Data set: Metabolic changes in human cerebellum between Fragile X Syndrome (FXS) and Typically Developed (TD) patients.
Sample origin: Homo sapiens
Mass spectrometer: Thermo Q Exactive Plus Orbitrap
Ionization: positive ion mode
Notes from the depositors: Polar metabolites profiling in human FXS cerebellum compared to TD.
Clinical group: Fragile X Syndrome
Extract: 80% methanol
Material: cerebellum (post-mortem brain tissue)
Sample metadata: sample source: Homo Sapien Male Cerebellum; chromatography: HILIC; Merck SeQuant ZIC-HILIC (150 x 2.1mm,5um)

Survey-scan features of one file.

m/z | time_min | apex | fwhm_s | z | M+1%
250.927 | 7.73 | 3.6e4 | 12 | - | -
265.104 | 7.73 | 2.8e4 | 38 | - | -
137.946 | 7.73 | 2.8e4 | 6 | - | -
248.931 | 7.73 | 2.5e4 | 9 | - | -
206.083 | 7.73 | 2.5e4 | 12 | - | -
187.071 | 7.73 | 2.4e4 | 20 | - | -
154.913 | 7.73 | 2.4e4 | 9 | - | -
164.136 | 7.73 | 2.2e4 | 48 | - | -
100.040 | 7.73 | 2.1e4 | 20 | - | -
168.102 | 7.73 | 2.0e4 | 25 | - | -
124.076 | 7.73 | 1.7e4 | 12 | - | -
233.113 | 7.76 | 4.6e4 | 9 | - | -
222.962 | 7.76 | 4.1e4 | 12 | - | -
74.102 | 7.76 | 3.5e4 | 37 | - | -
488.358 | 7.76 | 3.1e4 | 34 | - | -
309.041 | 7.76 | 2.5e4 | 10 | - | -
270.148 | 7.76 | 2.3e4 | 7 | - | -
198.185 | 7.76 | 2.1e4 | 12 | - | -
142.098 | 7.76 | 2.0e4 | 7 | - | -
82.014 | 7.76 | 2.0e4 | 6 | - | -
74.098 | 7.78 | 1.6e5 | 7 | - | -
333.169 | 7.78 | 1.5e5 | 15 | - | -
292.103 | 7.78 | 1.0e5 | 13 | - | -
256.916 | 7.78 | 4.6e4 | 12 | - | -
159.989 | 7.78 | 3.8e4 | 15 | - | -
297.242 | 7.78 | 2.5e4 | 12 | - | -
168.123 | 7.78 | 2.4e4 | 28 | - | -
181.122 | 7.78 | 2.0e4 | 7 | - | -
163.112 | 7.81 | 9.8e4 | 41 | - | -
332.095 | 7.81 | 9.7e4 | 10 | - | -
116.962 | 7.81 | 7.5e4 | 130 | - | -
204.098 | 7.81 | 6.7e4 | 37 | - | -
252.049 | 7.81 | 5.9e4 | 9 | - | -
279.048 | 7.81 | 5.5e4 | 12 | - | -
109.101 | 7.81 | 3.8e4 | 29 | - | -
237.960 | 7.81 | 3.6e4 | 6 | - | -
212.081 | 7.81 | 3.6e4 | 12 | - | -
445.165 | 7.81 | 3.0e4 | 7 | - | -
192.138 | 7.81 | 2.0e4 | 16 | - | -
164.029 | 7.83 | 1.4e5 | 9 | - | -
